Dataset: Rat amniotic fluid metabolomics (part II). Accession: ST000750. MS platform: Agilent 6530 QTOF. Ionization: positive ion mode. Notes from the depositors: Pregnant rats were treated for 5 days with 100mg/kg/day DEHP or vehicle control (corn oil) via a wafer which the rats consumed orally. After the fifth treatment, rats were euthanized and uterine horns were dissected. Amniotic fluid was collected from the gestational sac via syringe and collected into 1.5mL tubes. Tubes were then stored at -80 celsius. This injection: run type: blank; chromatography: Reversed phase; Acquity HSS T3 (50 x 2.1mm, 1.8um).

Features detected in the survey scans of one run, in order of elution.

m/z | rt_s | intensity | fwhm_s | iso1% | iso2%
277.633 | 1334 | 1.2e4 | 4 | - | -
298.146 | 1334 | 1.1e4 | 3 | 39 | -
771.476 | 1334 | 9.5e3 | 5 | - | -
799.983 | 1334 | 8.9e3 | 2 | - | -
297.650 | 1334 | 8.4e3 | 4 | - | -
796.971 | 1334 | 7.9e3 | 2 | - | -
552.823 | 1334 | 6.9e3 | 4 | - | -
775.474 | 1334 | 6.3e3 | 4 | - | -
517.809 | 1334 | 4.8e3 | 7 | - | -
770.465 | 1334 | 4.0e3 | 5 | - | -
771.964 | 1334 | 2.3e4 | 5 | 90 | -
478.329 | 1335 | 8.5e3 | 5 | - | -
949.623 | 1336 | 1.7e4 | 3 | 52 | 17
989.618 | 1337 | 6.8e3 | 3 | 92 | -
775.983 | 1337 | 1.9e4 | 4 | 80 | -
971.607 | 1337 | 5.2e3 | 4 | 47 | 27
741.953 | 1337 | 5.1e3 | 3 | 79 | -
975.638 | 1337 | 4.5e3 | 3 | 51 | -
599.438 | 1338 | 1.4e4 | 3 | 36 | -
277.632 | 1338 | 1.2e4 | 4 | - | -
480.313 | 1338 | 1.1e4 | 3 | - | -
494.290 | 1338 | 1.0e4 | 3 | 50 | -
796.972 | 1338 | 9.3e3 | 3 | 91 | -
776.982 | 1338 | 8.2e3 | 5 | 48 | -
800.987 | 1338 | 6.5e3 | 3 | 84 | -
246.625 | 1338 | 5.5e3 | 4 | - | -
521.634 | 1338 | 4.6e3 | 3 | - | -
755.471 | 1338 | 3.9e3 | 3 | 59 | -
280.171 | 1338 | 3.8e3 | 3 | - | -
276.634 | 1338 | 2.7e4 | 4 | 34 | -
580.293 | 1338 | 2.4e4 | 5 | 33 | 15
297.148 | 1338 | 2.4e4 | 4 | 35 | -
526.302 | 1338 | 2.1e4 | 3 | 40 | -
104.107 | 1338 | 1.9e4 | 12 | - | -
565.328 | 1338 | 9.6e3 | 5 | 56 | -
269.645 | 1338 | 9.4e3 | 5 | 23 | -
298.146 | 1338 | 9.2e3 | 5 | 36 | -
301.641 | 1338 | 8.8e3 | 3 | - | -
275.635 | 1338 | 7.2e3 | 4 | - | -
538.307 | 1338 | 6.9e3 | 6 | - | -
